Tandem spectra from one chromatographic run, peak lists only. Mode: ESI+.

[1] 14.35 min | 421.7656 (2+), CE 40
strong (>30%): 86.0964 124.9997 184.0733 506.3600
medium (5-30%): 67.0543 71.0730 71.0856 92.0761 130.9997 163.0152 174.9902 189.0049 438.1100 478.3310

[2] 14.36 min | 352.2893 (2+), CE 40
strong (>30%): 86.0964 124.9996 184.0732 230.1393 264.2693
medium (5-30%): 56.8438 57.0702 57.2663 60.2933 71.0854 82.0654 148.0866 265.2686 484.3676

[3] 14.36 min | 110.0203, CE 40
strong (>30%): 87.0040 88.0040 97.0095
medium (5-30%): 74.9975 84.0026 96.0095 106.0146
weak (<5%): 71.9404 81.0629 98.0141

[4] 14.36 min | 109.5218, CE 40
strong (>30%): 87.0039
medium (5-30%): 69.0447 72.9370 74.9978 84.0029 86.0064 96.0093 98.0136
weak (<5%): 71.9404 77.9989

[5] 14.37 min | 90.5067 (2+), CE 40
strong (>30%): 51.9583 63.5069 99.3340 158.4278

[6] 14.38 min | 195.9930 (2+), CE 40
strong (>30%): 51.9402 68.9429 95.0494 102.9482 125.9642 143.9746 144.9826 149.9615 155.9742 178.9910
medium (5-30%): 67.9350 84.9378 103.9557 131.9502

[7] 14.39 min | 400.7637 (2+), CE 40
strong (>30%): 86.0964 184.0733
medium (5-30%): 56.4972 57.9970 70.8327 76.3347 76.4502 100.2511 330.3692

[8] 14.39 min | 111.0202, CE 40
strong (>30%): 87.0039 88.0041 97.0096
medium (5-30%): 89.0018 98.0070 106.0146

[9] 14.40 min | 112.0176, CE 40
strong (>30%): 88.0042 97.0094 98.0073
medium (5-30%): 89.0022

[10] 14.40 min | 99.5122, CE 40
strong (>30%): 55.0546 56.0500 57.0450 58.0655 59.0609 72.0445 83.0129

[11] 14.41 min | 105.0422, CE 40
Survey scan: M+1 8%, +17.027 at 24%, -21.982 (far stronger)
strong (>30%): 64.0160 105.0449
medium (5-30%): 58.0655 96.0444

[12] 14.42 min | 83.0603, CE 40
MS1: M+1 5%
strong (>30%): 56.0497 83.0604

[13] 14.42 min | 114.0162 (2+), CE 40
strong (>30%): 71.0291 80.0344 83.0605 90.0008 91.0008 99.0059 100.0056
medium (5-30%): 72.0807 74.0602 82.5372 119.9572 121.9567 121.9660 123.9643

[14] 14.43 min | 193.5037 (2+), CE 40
strong (>30%): 102.9478 125.9637 135.0435 143.9748 155.9743
medium (5-30%): 54.1394 58.0653 64.4933 84.9375 91.2421 107.0483 200.4864 215.9443 355.6679

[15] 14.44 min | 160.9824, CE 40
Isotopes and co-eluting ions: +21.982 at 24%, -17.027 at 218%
strong (>30%): 78.9308 120.0553
medium (5-30%): 80.0938 106.8641

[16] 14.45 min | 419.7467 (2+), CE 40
strong (>30%): 86.0964 184.0736 478.3272
medium (5-30%): 71.0729 98.9841 124.9998 131.0000 140.9841 155.0003 157.0157 163.0159 166.9996 334.1696 479.3332

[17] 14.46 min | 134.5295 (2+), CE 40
strong (>30%): 90.0008 91.0006 99.0060 100.0057
medium (5-30%): 101.5086 102.5085 108.0111 109.0107 110.5138 111.5136 119.9571 120.9652 121.9570 137.9673

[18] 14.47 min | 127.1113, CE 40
strong (>30%): 58.0653 59.0607 82.0651 86.0600 111.0913
medium (5-30%): 70.0652 99.0660

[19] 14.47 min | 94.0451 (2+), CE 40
strong (>30%): 54.0341 71.0291 80.0344
medium (5-30%): 55.4865 56.5221 57.9131 59.5213 68.0496 68.5264 71.5299 82.5370 84.1018 96.0444 102.1542

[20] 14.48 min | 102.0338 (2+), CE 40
strong (>30%): 60.0447
medium (5-30%): 59.0606 61.0398 61.0480

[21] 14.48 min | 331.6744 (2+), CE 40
strong (>30%): 86.0964 124.9996 240.0994
medium (5-30%): 57.0701 67.0543 71.0858 95.0856 116.9844 131.0002 181.0255 184.0734 189.0054 258.0025 359.2090

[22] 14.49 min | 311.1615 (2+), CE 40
strong (>30%): 57.0701 71.0855 85.1011 95.0856 213.9404 215.9559 271.9810 273.9778
medium (5-30%): 55.0546 67.0541 69.0700 81.0698 109.1010 185.9460

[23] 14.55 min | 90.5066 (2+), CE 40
strong (>30%): 54.8239 62.1942 67.0668 77.0334 77.6308 82.5364 83.8266 108.1686

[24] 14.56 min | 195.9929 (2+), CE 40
strong (>30%): 68.9427 95.0491 102.9480 125.9638 126.9718 143.9747 149.9614 155.9741 178.9910
medium (5-30%): 51.9403 67.9352 85.9454 119.9510 153.9588

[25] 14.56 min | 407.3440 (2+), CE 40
strong (>30%): 57.0701 86.0966 149.0229 184.0732
medium (5-30%): 62.2579 71.0856 82.0652 93.0365 98.9840 124.9996 181.5903 223.8451 264.2680 646.9008

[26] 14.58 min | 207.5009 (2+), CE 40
strong (>30%): 84.9598
medium (5-30%): 56.9651 68.9427 80.4483 102.9703 115.9639 116.9717 120.9808 143.9967 153.9581 155.9748 174.4472 210.4134 320.7251

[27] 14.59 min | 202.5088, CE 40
strong (>30%): 56.5661 59.3720 89.8509 94.3358 97.6502 101.8179 102.9485 103.3202

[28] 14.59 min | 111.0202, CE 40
strong (>30%): 88.0043 97.0096
medium (5-30%): 70.0653 87.0040 89.0021 96.0096 98.0073 106.0151

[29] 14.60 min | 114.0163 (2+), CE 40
strong (>30%): 71.0292 80.0343 83.0603 90.0005 91.0008 99.0060 100.0058 119.9573
medium (5-30%): 59.5211 74.0599 108.0111 121.9571 121.9657 123.9638

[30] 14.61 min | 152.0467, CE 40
strong (>30%): 88.0041 97.0096
medium (5-30%): 78.9989 89.0020 98.0072 106.0146 111.0202 115.9638 116.9719 117.9594 133.9744 138.9798
weak (<5%): 100.0143 135.9698

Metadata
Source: Canis lupus familiaris
Mass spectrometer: Thermo Q Exactive Orbitrap
Material: serum
Sample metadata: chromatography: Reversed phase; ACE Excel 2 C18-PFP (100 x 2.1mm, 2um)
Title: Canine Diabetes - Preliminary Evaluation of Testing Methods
